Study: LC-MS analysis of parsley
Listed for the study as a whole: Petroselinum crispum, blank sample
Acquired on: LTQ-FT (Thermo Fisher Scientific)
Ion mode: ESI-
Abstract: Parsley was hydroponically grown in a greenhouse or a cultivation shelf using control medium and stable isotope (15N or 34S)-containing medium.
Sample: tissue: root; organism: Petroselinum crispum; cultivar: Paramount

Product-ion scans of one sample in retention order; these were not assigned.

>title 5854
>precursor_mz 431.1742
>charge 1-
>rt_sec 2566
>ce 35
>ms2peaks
135.914: 19%
136.928: 80%
233.160: 54%
237.171: 17%
267.119: 98%
269.222: 23%
273.273: 57%
277.311: 25%
307.146: 100%
413.182: 38%
$$$$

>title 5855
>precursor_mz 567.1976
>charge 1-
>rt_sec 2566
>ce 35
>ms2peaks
229.141: 85%
327.126: 33%
328.177: 34%
329.333: 38%
339.289: 38%
340.317: 42%
341.177: 100%
356.810: 29%
357.794: 18%
549.331: 19%
$$$$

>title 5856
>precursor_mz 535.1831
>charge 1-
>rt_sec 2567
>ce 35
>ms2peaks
309.250: 2%
329.205: 100%
373.230: 3%
397.289: 2%
447.212: 9%
489.470: 1%
491.050: 51%
491.713: 5%
505.393: 1%
517.434: 2%
$$$$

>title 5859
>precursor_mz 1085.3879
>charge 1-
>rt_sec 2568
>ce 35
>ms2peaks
326.978: 33%
503.228: 21%
541.290: 27%
665.673: 31%
707.209: 33%
725.803: 100%
727.344: 59%
905.289: 46%
937.802: 15%
1007.503: 29%
$$$$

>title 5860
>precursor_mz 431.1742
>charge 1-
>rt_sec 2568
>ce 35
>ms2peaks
136.972: 70%
209.232: 18%
225.203: 21%
233.135: 47%
237.150: 18%
267.184: 80%
269.233: 27%
273.201: 43%
307.202: 100%
413.445: 19%
$$$$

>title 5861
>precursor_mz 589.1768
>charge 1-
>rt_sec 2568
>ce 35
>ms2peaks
415.231: 74%
432.183: 42%
433.202: 100%
434.300: 34%
451.323: 40%
544.382: 61%
546.403: 40%
547.326: 47%
548.450: 33%
572.273: 39%
$$$$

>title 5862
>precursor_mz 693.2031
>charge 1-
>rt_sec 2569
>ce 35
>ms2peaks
279.086: 6%
291.150: 5%
295.169: 10%
306.311: 9%
307.194: 22%
310.200: 7%
322.199: 22%
323.243: 3%
325.207: 54%
337.179: 100%
$$$$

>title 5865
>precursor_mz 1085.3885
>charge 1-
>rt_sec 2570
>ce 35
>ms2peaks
509.422: 15%
564.160: 20%
647.633: 12%
833.307: 23%
891.862: 20%
923.175: 25%
931.430: 22%
1017.128: 42%
1041.156: 13%
1065.474: 100%
$$$$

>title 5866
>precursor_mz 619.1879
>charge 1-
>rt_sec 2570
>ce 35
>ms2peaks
255.127: 100%
303.203: 56%
467.276: 22%
500.258: 63%
513.912: 34%
515.026: 62%
545.337: 23%
573.267: 61%
589.302: 22%
601.128: 28%
$$$$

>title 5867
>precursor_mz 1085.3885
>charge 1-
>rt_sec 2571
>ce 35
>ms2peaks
508.253: 44%
566.441: 33%
580.471: 25%
910.455: 30%
918.532: 49%
970.884: 20%
1018.386: 76%
1049.552: 27%
1064.538: 63%
1068.567: 100%
$$$$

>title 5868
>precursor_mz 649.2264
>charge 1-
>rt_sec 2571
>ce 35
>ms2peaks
292.152: 16%
437.440: 12%
559.664: 13%
563.266: 16%
603.370: 26%
604.275: 13%
605.349: 100%
619.441: 16%
631.242: 72%
631.939: 30%
$$$$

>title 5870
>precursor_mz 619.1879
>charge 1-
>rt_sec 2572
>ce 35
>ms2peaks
255.068: 91%
303.253: 32%
497.151: 37%
499.398: 33%
500.228: 48%
514.357: 62%
515.162: 100%
573.093: 79%
574.983: 70%
575.584: 36%
$$$$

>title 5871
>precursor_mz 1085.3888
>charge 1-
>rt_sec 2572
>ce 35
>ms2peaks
533.250: 45%
567.365: 41%
651.507: 21%
737.560: 56%
789.406: 82%
887.276: 100%
1065.187: 23%
1067.488: 79%
$$$$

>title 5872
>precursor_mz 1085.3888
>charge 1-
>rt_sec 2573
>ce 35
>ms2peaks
521.976: 63%
660.313: 47%
698.215: 36%
718.137: 59%
728.604: 100%
744.371: 35%
1042.117: 68%
1056.617: 71%
1067.481: 61%
1068.591: 28%
$$$$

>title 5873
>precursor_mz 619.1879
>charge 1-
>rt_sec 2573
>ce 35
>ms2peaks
255.077: 100%
372.178: 24%
413.962: 18%
516.166: 32%
558.301: 20%
574.332: 33%
575.428: 28%
576.296: 31%
601.284: 21%
602.414: 41%
$$$$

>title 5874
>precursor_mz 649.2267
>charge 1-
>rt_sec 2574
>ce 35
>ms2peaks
324.988: 35%
337.264: 47%
419.370: 69%
475.200: 35%
533.592: 43%
543.415: 55%
553.463: 41%
605.121: 100%
618.226: 41%
631.488: 94%
$$$$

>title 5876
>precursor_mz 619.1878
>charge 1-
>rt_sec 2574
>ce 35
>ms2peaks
255.152: 73%
303.332: 87%
411.139: 57%
500.173: 46%
515.204: 100%
545.343: 53%
556.972: 44%
573.222: 97%
574.964: 54%
601.335: 89%
$$$$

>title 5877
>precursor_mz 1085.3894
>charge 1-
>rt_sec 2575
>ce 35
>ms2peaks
423.480: 42%
565.462: 15%
566.171: 51%
582.016: 36%
712.327: 79%
731.491: 90%
819.773: 97%
885.460: 72%
890.375: 100%
$$$$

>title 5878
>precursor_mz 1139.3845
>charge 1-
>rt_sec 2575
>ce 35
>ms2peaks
767.350: 17%
781.302: 7%
820.481: 18%
827.397: 10%
967.589: 18%
1041.206: 46%
1107.691: 35%
1117.389: 100%
1120.877: 10%
1121.677: 17%
$$$$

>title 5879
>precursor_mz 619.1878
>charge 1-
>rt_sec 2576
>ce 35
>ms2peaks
255.008: 65%
439.385: 95%
445.839: 49%
498.239: 55%
515.054: 68%
516.040: 62%
574.346: 69%
576.053: 100%
599.356: 53%
602.477: 50%
$$$$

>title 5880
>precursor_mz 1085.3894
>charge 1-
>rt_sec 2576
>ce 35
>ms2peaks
421.249: 22%
455.148: 12%
601.518: 15%
697.203: 36%
715.248: 17%
777.489: 12%
891.273: 100%
925.367: 13%
1056.655: 14%
1069.435: 22%
$$$$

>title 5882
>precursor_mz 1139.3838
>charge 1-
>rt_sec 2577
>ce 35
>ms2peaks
414.226: 17%
895.171: 47%
976.490: 19%
993.429: 16%
1121.842: 10%
1124.455: 100%
$$$$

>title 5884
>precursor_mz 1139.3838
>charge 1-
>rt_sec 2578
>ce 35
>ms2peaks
598.572: 35%
651.200: 18%
752.579: 14%
782.666: 78%
836.322: 14%
871.504: 45%
964.568: 21%
994.386: 29%
1067.729: 100%
1092.206: 24%
$$$$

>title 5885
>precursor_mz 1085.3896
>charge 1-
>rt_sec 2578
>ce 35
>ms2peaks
383.130: 16%
639.850: 6%
697.294: 23%
725.257: 5%
749.364: 5%
891.257: 100%
906.648: 9%
925.350: 9%
1027.122: 6%
1043.503: 11%
$$$$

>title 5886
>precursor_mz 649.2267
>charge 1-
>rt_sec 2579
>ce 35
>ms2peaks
451.553: 28%
473.421: 44%
527.474: 24%
555.229: 23%
561.004: 21%
563.145: 32%
591.277: 39%
605.390: 24%
608.757: 20%
631.359: 100%
$$$$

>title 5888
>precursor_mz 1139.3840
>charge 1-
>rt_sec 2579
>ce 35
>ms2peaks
491.485: 27%
603.420: 52%
659.281: 76%
669.509: 100%
943.740: 25%
1094.700: 24%
1117.622: 35%
1121.605: 65%
$$$$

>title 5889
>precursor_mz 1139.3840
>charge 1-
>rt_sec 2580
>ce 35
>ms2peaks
686.627: 13%
784.633: 14%
934.475: 19%
978.540: 67%
1096.179: 33%
1122.562: 100%
$$$$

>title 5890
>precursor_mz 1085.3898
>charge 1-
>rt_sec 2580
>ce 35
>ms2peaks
413.239: 5%
463.217: 4%
569.136: 9%
697.237: 26%
789.986: 4%
891.298: 100%
1020.887: 10%
1027.712: 5%
1043.650: 7%
1058.019: 8%
$$$$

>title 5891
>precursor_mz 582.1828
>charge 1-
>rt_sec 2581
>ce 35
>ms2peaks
305.076: 61%
363.291: 42%
415.403: 43%
419.332: 96%
451.327: 43%
470.159: 65%
546.186: 65%
563.381: 100%
564.335: 99%
565.606: 49%
$$$$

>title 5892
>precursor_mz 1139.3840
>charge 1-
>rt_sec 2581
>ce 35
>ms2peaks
803.174: 100%
807.469: 55%
955.137: 12%
993.361: 74%
1097.427: 44%
1122.773: 60%
1123.631: 52%
$$$$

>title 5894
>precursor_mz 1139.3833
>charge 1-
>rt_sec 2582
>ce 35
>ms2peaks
427.045: 34%
485.529: 45%
665.050: 37%
681.476: 66%
781.600: 100%
957.311: 59%
963.899: 78%
1004.503: 9%
1122.501: 13%
$$$$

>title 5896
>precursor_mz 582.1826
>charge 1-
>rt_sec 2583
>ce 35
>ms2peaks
372.154: 67%
387.103: 70%
405.671: 68%
408.357: 40%
489.461: 58%
511.239: 66%
525.333: 100%
538.321: 94%
552.240: 59%
563.162: 83%
$$$$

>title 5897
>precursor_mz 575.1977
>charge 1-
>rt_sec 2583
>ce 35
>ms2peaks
251.054: 15%
260.789: 13%
341.327: 13%
413.369: 41%
487.210: 20%
514.280: 14%
527.302: 28%
531.215: 59%
539.165: 18%
557.358: 100%
$$$$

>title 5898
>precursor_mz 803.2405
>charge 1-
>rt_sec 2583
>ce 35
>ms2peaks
341.163: 11%
371.128: 3%
389.179: 15%
413.286: 87%
431.198: 8%
607.286: 100%
621.284: 4%
661.102: 3%
755.238: 5%
785.129: 6%
$$$$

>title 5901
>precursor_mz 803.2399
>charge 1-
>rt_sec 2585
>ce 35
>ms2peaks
341.133: 9%
371.208: 4%
389.205: 15%
413.265: 76%
431.229: 8%
607.209: 100%
621.174: 2%
661.198: 2%
755.131: 6%
785.338: 5%
$$$$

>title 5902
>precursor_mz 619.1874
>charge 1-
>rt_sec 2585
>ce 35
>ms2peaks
255.093: 14%
369.276: 19%
413.095: 21%
491.400: 19%
533.427: 16%
575.367: 40%
577.198: 100%
585.456: 28%
602.036: 37%
603.579: 25%
$$$$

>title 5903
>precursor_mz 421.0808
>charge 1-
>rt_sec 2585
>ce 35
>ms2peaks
240.972: 100%
$$$$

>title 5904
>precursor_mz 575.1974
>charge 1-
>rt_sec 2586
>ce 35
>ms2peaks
337.218: 19%
389.182: 15%
409.280: 14%
413.450: 29%
449.494: 22%
487.290: 13%
514.152: 14%
529.381: 22%
531.175: 44%
557.189: 100%
$$$$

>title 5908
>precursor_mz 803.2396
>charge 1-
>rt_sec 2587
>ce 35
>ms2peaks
341.263: 9%
371.137: 2%
389.209: 13%
413.262: 77%
431.161: 6%
607.202: 100%
621.367: 4%
755.262: 7%
759.336: 2%
785.214: 4%
$$$$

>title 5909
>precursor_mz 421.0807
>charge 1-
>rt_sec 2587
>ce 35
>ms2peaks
241.009: 100%
$$$$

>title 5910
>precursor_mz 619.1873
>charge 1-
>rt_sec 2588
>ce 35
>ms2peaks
255.124: 28%
371.189: 30%
413.140: 90%
531.340: 27%
574.205: 41%
575.297: 65%
577.417: 100%
599.992: 29%
602.139: 64%
603.485: 42%
$$$$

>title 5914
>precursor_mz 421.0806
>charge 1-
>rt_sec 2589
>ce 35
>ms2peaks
240.939: 100%
$$$$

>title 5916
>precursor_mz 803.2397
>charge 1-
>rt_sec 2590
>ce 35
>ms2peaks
341.103: 9%
371.249: 4%
389.171: 15%
413.216: 73%
414.279: 11%
431.266: 6%
607.191: 100%
608.230: 23%
755.268: 4%
785.238: 5%
$$$$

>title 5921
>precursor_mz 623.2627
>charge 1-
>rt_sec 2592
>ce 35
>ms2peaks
341.267: 2%
499.404: 2%
507.353: 2%
543.273: 34%
579.140: 2%
581.411: 2%
587.290: 96%
588.425: 2%
604.365: 8%
605.335: 100%
$$$$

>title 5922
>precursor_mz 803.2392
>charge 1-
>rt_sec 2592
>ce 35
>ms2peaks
341.194: 5%
389.133: 11%
413.184: 63%
414.268: 10%
431.225: 7%
607.222: 100%
608.278: 31%
621.282: 3%
755.184: 3%
785.117: 4%
$$$$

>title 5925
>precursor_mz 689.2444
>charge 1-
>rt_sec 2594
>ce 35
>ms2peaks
229.123: 2%
296.217: 2%
297.203: 2%
311.114: 100%
363.237: 22%
377.394: 14%
507.379: 2%
563.307: 2%
643.272: 2%
645.334: 5%
$$$$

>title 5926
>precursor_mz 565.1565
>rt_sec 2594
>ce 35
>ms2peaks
327.274: 63%
339.233: 100%
357.320: 5%
369.199: 23%
385.157: 4%
477.231: 80%
505.212: 3%
517.286: 6%
518.760: 4%
547.436: 4%
$$$$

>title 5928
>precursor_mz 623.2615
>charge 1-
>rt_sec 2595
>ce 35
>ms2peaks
341.279: 4%
499.345: 1%
507.664: 1%
543.406: 27%
545.281: 2%
563.401: 2%
579.394: 2%
586.410: 10%
587.300: 94%
605.261: 100%
$$$$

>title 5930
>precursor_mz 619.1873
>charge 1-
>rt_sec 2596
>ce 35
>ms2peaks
255.128: 55%
277.122: 28%
413.141: 26%
443.323: 29%
532.899: 35%
557.419: 47%
573.336: 45%
575.474: 100%
577.473: 36%
601.472: 60%
$$$$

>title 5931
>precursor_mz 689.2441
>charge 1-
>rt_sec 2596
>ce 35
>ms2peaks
229.257: 2%
311.125: 100%
363.244: 17%
377.382: 9%
507.236: 2%
527.177: 3%
643.079: 2%
645.366: 2%
670.142: 2%
671.227: 2%
$$$$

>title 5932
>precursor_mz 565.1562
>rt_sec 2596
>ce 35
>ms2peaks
327.181: 42%
339.185: 63%
356.362: 6%
357.067: 8%
369.249: 18%
385.254: 5%
477.234: 100%
517.203: 3%
521.298: 3%
547.257: 4%
$$$$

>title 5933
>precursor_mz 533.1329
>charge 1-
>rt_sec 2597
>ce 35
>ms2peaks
167.016: 53%
203.104: 17%
209.104: 42%
221.109: 25%
327.344: 22%
365.263: 18%
411.357: 15%
471.450: 19%
489.309: 100%
515.169: 21%
$$$$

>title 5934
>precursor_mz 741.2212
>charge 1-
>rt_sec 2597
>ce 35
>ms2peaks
529.665: 16%
545.290: 60%
564.493: 17%
565.560: 28%
649.589: 17%
666.895: 15%
695.089: 39%
697.294: 97%
719.087: 16%
723.317: 100%
$$$$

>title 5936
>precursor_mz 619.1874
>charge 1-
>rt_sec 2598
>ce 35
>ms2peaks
255.073: 69%
273.184: 27%
275.318: 22%
439.434: 32%
443.325: 56%
462.272: 23%
497.252: 26%
575.016: 29%
600.661: 32%
601.497: 100%
$$$$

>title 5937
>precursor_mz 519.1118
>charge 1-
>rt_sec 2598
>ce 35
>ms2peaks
253.115: 14%
297.098: 30%
357.061: 25%
403.230: 13%
431.394: 14%
459.234: 79%
475.387: 100%
499.465: 17%
501.276: 19%
504.125: 14%
$$$$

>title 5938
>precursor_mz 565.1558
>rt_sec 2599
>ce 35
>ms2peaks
327.183: 16%
337.175: 2%
339.270: 25%
369.209: 13%
385.168: 2%
403.190: 4%
477.330: 100%
491.369: 2%
529.439: 3%
547.287: 7%
$$$$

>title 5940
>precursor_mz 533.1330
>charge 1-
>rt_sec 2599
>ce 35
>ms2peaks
167.017: 54%
209.118: 74%
221.115: 53%
309.341: 40%
323.174: 22%
327.131: 36%
371.297: 20%
411.270: 18%
489.272: 100%
515.275: 22%
$$$$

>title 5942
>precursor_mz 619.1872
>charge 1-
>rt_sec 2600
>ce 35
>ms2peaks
254.853: 63%
275.071: 47%
309.057: 35%
439.371: 50%
443.248: 93%
509.069: 37%
533.305: 49%
575.177: 96%
597.664: 40%
601.281: 100%
$$$$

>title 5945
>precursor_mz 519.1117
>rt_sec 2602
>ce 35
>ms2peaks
297.105: 64%
343.228: 38%
387.348: 22%
403.220: 31%
423.233: 38%
433.244: 20%
459.336: 41%
473.735: 34%
475.259: 100%
501.335: 32%
$$$$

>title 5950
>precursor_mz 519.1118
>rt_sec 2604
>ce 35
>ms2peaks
195.067: 33%
297.091: 100%
343.333: 24%
403.242: 52%
433.383: 32%
459.294: 79%
473.150: 19%
475.180: 91%
489.389: 19%
501.341: 44%
$$$$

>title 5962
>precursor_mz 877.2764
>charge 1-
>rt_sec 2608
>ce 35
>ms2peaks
503.323: 4%
509.344: 7%
585.150: 4%
669.353: 100%
715.298: 7%
739.368: 3%
829.262: 5%
832.575: 5%
858.397: 4%
859.395: 5%
$$$$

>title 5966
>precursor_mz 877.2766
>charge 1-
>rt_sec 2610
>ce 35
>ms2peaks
667.952: 3%
669.407: 100%
715.303: 9%
818.618: 3%
828.959: 7%
829.847: 3%
832.451: 3%
833.296: 6%
858.354: 6%
859.111: 3%
$$$$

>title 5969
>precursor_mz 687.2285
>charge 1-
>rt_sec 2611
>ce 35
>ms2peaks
657.296: 11%
669.241: 100%
$$$$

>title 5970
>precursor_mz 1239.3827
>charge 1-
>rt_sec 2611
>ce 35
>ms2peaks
533.169: 34%
680.224: 19%
719.514: 42%
1076.118: 53%
1149.155: 20%
1202.645: 47%
1206.744: 100%
1208.658: 62%
1220.758: 74%
1221.566: 26%
$$$$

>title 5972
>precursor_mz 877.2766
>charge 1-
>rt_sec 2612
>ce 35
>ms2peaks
490.345: 3%
506.478: 2%
520.608: 2%
521.428: 2%
669.381: 100%
715.362: 10%
833.299: 5%
847.225: 2%
858.065: 2%
859.216: 4%
$$$$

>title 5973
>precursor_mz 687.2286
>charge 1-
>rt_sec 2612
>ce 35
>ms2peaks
657.372: 11%
669.266: 100%
$$$$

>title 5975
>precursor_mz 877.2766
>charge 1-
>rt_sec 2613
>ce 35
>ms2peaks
669.298: 100%
670.326: 5%
715.457: 7%
830.282: 1%
831.424: 1%
832.815: 2%
847.373: 1%
859.885: 2%
$$$$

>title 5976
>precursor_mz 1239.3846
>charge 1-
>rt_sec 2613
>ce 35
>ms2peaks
434.487: 26%
457.093: 37%
719.627: 44%
976.836: 30%
1055.390: 37%
1106.061: 21%
1177.752: 100%
1209.693: 11%
1220.437: 37%
1224.638: 42%
$$$$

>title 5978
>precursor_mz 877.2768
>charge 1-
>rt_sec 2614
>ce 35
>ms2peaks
535.334: 2%
583.184: 2%
601.462: 2%
669.338: 100%
670.321: 6%
715.243: 14%
716.344: 4%
833.149: 4%
859.325: 6%
860.391: 4%
$$$$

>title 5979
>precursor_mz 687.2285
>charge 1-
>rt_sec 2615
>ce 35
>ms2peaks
657.267: 12%
669.285: 100%
$$$$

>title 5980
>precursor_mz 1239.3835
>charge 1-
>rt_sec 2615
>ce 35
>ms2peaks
617.160: 99%
741.308: 47%
913.345: 50%
967.324: 40%
1002.028: 97%
1040.230: 81%
1106.425: 39%
1195.432: 63%
1217.346: 100%
1221.880: 68%
$$$$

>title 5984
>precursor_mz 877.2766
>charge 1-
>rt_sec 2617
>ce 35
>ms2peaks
535.222: 3%
583.550: 3%
669.384: 100%
670.567: 3%
715.280: 11%
716.021: 1%
830.432: 2%
833.428: 2%
847.293: 3%
859.318: 4%
$$$$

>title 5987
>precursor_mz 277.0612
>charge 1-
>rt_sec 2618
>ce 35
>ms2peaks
205.053: 100%
233.151: 10%
$$$$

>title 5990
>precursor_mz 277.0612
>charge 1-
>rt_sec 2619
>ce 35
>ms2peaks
205.063: 100%
233.094: 10%
$$$$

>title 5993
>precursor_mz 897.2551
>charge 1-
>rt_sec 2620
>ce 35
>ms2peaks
545.253: 38%
563.316: 64%
701.694: 61%
703.983: 42%
716.438: 38%
732.301: 100%
733.254: 49%
852.732: 38%
879.015: 62%
881.320: 44%
$$$$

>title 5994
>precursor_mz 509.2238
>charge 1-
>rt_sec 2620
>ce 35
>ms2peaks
463.292: 100%
$$$$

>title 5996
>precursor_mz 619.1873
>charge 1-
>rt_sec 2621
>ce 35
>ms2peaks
255.071: 26%
273.097: 18%
309.255: 29%
371.195: 13%
443.374: 28%
529.464: 15%
575.216: 63%
600.318: 14%
601.315: 100%
604.353: 52%
$$$$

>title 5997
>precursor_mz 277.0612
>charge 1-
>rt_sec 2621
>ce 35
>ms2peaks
205.055: 100%
233.155: 10%
$$$$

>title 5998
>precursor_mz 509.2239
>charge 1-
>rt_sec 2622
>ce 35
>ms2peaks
463.303: 100%
465.237: 1%
491.273: 2%
$$$$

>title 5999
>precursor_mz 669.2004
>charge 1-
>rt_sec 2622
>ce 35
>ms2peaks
296.243: 2%
297.118: 3%
311.121: 84%
327.129: 2%
339.210: 2%
342.092: 4%
357.258: 100%
479.271: 15%
639.355: 2%
651.240: 4%
$$$$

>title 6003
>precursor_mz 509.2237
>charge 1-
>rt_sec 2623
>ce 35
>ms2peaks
463.279: 100%
491.241: 1%
$$$$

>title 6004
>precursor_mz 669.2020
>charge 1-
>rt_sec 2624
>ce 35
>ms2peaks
296.364: 1%
297.269: 2%
311.111: 86%
327.202: 1%
342.261: 3%
357.192: 100%
479.195: 11%
507.280: 1%
625.268: 1%
651.268: 1%
$$$$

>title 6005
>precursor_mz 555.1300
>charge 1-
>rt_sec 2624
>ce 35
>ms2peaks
205.082: 15%
349.120: 6%
359.154: 6%
415.189: 9%
445.098: 6%
449.332: 9%
495.317: 25%
507.125: 27%
511.242: 38%
513.259: 100%
$$$$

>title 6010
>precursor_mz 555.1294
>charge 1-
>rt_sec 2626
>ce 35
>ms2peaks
205.020: 18%
277.112: 12%
391.234: 5%
415.187: 37%
469.343: 10%
495.238: 36%
506.398: 5%
511.364: 36%
513.245: 100%
537.240: 28%
$$$$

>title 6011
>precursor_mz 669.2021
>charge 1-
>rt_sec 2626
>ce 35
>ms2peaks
296.101: 2%
297.215: 3%
311.116: 81%
312.194: 16%
342.208: 3%
357.167: 100%
358.237: 30%
479.262: 11%
480.205: 4%
651.534: 2%
$$$$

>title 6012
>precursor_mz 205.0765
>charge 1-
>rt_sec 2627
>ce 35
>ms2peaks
75.001: 1%
117.052: 32%
131.125: 1%
143.016: 14%
160.999: 100%
173.998: 2%
187.037: 17%
$$$$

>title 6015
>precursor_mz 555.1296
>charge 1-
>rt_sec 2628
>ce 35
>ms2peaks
187.125: 8%
205.078: 26%
277.205: 8%
415.100: 21%
495.247: 37%
507.329: 27%
509.307: 9%
511.241: 38%
513.257: 100%
538.052: 8%
$$$$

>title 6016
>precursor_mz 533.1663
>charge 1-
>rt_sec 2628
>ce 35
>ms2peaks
285.327: 3%
297.154: 3%
303.073: 3%
309.078: 2%
327.296: 2%
341.189: 43%
353.180: 100%
370.980: 55%
487.444: 2%
515.386: 3%
$$$$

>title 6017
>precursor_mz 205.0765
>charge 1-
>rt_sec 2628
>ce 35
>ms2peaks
74.952: 1%
116.946: 34%
131.152: 1%
143.079: 15%
161.012: 100%
174.083: 2%
187.066: 17%
$$$$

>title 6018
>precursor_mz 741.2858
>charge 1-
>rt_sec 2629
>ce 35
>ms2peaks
233.121: 4%
277.139: 100%
491.472: 4%
529.414: 10%
565.442: 32%
649.277: 4%
667.331: 9%
697.422: 22%
705.342: 4%
723.489: 32%
$$$$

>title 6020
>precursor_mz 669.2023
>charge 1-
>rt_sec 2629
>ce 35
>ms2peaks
269.275: 1%
297.163: 2%
311.152: 77%
312.166: 16%
342.153: 4%
343.330: 1%
357.216: 100%
358.215: 27%
479.217: 10%
480.239: 5%
$$$$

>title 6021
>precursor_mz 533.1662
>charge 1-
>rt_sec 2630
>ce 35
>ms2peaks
297.293: 2%
303.257: 2%
323.344: 1%
327.223: 1%
341.266: 49%
353.159: 100%
367.397: 1%
371.095: 51%
389.396: 1%
515.467: 1%
$$$$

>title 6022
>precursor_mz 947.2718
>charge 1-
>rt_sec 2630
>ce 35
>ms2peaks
467.512: 42%
669.350: 96%
723.192: 36%
780.190: 47%
785.002: 52%
815.523: 39%
858.619: 30%
859.385: 31%
902.555: 100%
903.367: 72%
$$$$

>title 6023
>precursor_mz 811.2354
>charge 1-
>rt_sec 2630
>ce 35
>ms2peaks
277.142: 17%
533.159: 5%
554.290: 3%
563.216: 5%
695.053: 9%
712.198: 5%
713.292: 4%
766.370: 11%
767.391: 100%
793.381: 6%
$$$$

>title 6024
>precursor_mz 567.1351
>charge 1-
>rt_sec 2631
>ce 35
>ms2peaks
166.997: 2%
267.103: 2%
285.207: 2%
381.242: 1%
399.197: 100%
417.212: 69%
431.279: 3%
523.200: 4%
535.170: 15%
$$$$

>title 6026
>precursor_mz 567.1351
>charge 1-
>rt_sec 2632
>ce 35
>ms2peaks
166.989: 1%
267.165: 2%
285.148: 2%
399.268: 100%
417.267: 65%
431.258: 2%
491.308: 1%
523.271: 3%
535.211: 17%
$$$$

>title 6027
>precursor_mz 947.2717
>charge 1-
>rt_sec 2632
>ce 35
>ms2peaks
544.995: 11%
609.396: 27%
669.327: 100%
793.660: 19%
856.213: 16%
858.575: 23%
865.518: 11%
902.508: 81%
903.164: 35%
915.234: 13%
$$$$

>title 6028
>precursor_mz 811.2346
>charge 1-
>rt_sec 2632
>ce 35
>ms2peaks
276.202: 17%
277.077: 59%
453.176: 18%
532.853: 11%
553.394: 13%
764.275: 14%
765.353: 13%
767.259: 100%
775.219: 12%
793.419: 12%
$$$$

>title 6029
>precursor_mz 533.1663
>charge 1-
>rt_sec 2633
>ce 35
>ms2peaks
297.143: 3%
309.145: 2%
341.258: 51%
353.239: 100%
371.087: 45%
389.287: 1%
395.281: 2%
471.096: 1%
489.237: 2%
503.276: 1%
$$$$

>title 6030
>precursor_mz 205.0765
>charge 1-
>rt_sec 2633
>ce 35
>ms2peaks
74.887: 1%
116.945: 32%
131.037: 1%
143.090: 16%
161.026: 100%
174.042: 2%
186.979: 17%
$$$$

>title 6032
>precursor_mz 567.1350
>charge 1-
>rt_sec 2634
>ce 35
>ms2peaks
167.104: 1%
267.102: 2%
399.169: 100%
417.210: 69%
431.285: 3%
523.361: 1%
535.274: 14%
$$$$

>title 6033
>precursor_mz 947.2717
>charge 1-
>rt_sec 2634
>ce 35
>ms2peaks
518.352: 16%
565.195: 16%
669.221: 100%
741.254: 40%
761.125: 22%
785.352: 22%
795.781: 15%
849.598: 22%
875.152: 23%
903.081: 39%
$$$$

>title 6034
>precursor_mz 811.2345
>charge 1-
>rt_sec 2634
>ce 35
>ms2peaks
277.078: 39%
473.456: 13%
681.449: 8%
708.319: 17%
748.309: 10%
762.881: 7%
764.249: 16%
766.475: 40%
767.231: 100%
793.665: 9%
$$$$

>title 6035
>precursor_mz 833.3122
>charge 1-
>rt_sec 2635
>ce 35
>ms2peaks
299.091: 11%
509.225: 6%
607.078: 13%
611.320: 6%
653.484: 5%
771.278: 5%
786.166: 41%
787.101: 100%
789.224: 19%
803.117: 4%
$$$$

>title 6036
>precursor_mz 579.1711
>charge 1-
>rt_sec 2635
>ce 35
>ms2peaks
285.105: 100%
286.092: 100%
363.315: 14%
375.178: 17%
381.325: 22%
383.143: 23%
384.224: 17%
464.337: 19%
508.241: 14%
518.280: 12%
$$$$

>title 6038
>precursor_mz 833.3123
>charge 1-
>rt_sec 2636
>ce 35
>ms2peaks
299.181: 12%
411.086: 6%
509.264: 4%
555.348: 5%
593.502: 3%
607.162: 13%
786.090: 18%
787.136: 100%
789.342: 12%
812.584: 3%
$$$$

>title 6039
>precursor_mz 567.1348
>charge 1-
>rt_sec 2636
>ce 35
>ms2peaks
267.011: 2%
285.222: 2%
399.191: 100%
400.196: 24%
417.204: 61%
418.295: 16%
431.122: 2%
523.231: 2%
535.201: 13%
536.302: 5%
$$$$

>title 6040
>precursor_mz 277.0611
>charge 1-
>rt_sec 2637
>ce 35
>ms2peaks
205.101: 40%
206.074: 100%
233.123: 4%
234.102: 10%
$$$$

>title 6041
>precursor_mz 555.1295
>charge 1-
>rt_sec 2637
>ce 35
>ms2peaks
277.325: 31%
332.176: 22%
414.936: 18%
496.278: 25%
508.533: 27%
511.247: 71%
512.194: 84%
513.969: 100%
526.438: 17%
538.424: 22%
$$$$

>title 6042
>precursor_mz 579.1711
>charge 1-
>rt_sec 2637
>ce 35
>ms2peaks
285.044: 95%
286.178: 100%
363.337: 8%
381.352: 12%
383.101: 30%
384.199: 33%
417.373: 9%
464.339: 12%
508.278: 21%
536.274: 15%
$$$$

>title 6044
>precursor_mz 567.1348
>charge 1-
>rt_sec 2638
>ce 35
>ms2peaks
167.014: 2%
267.064: 1%
399.214: 100%
400.273: 26%
417.213: 66%
418.277: 18%
431.270: 3%
523.394: 2%
535.226: 16%
536.300: 5%
$$$$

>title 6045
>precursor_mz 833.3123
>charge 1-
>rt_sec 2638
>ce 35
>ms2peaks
460.264: 4%
606.410: 5%
607.198: 25%
671.375: 5%
700.020: 5%
733.465: 4%
786.353: 9%
787.162: 100%
789.214: 22%
814.548: 6%
$$$$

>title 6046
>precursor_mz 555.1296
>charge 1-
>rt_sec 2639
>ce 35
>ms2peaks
205.035: 10%
213.026: 19%
277.139: 12%
490.379: 19%
494.515: 11%
495.482: 11%
496.161: 11%
511.483: 24%
512.308: 100%
514.187: 66%
$$$$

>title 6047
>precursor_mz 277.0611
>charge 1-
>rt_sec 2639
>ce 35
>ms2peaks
205.087: 81%
206.048: 100%
233.077: 7%
234.076: 11%
$$$$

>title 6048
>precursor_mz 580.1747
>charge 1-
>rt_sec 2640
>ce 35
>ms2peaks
285.065: 100%
286.126: 58%
381.364: 11%
383.297: 33%
384.264: 25%
399.309: 14%
429.386: 9%
464.302: 7%
508.308: 19%
536.249: 11%
$$$$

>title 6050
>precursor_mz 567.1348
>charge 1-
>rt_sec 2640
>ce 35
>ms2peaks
267.042: 2%
285.193: 2%
399.186: 100%
400.219: 32%
417.225: 64%
418.195: 21%
431.177: 3%
523.269: 2%
535.210: 14%
536.266: 5%
$$$$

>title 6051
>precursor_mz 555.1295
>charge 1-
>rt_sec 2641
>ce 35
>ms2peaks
205.156: 29%
277.159: 25%
278.126: 38%
507.419: 25%
508.389: 22%
512.254: 100%
514.305: 47%
519.431: 21%
537.323: 43%
538.349: 49%
$$$$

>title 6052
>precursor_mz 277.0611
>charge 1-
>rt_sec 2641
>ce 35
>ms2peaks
205.093: 40%
206.086: 100%
233.040: 3%
234.104: 10%
$$$$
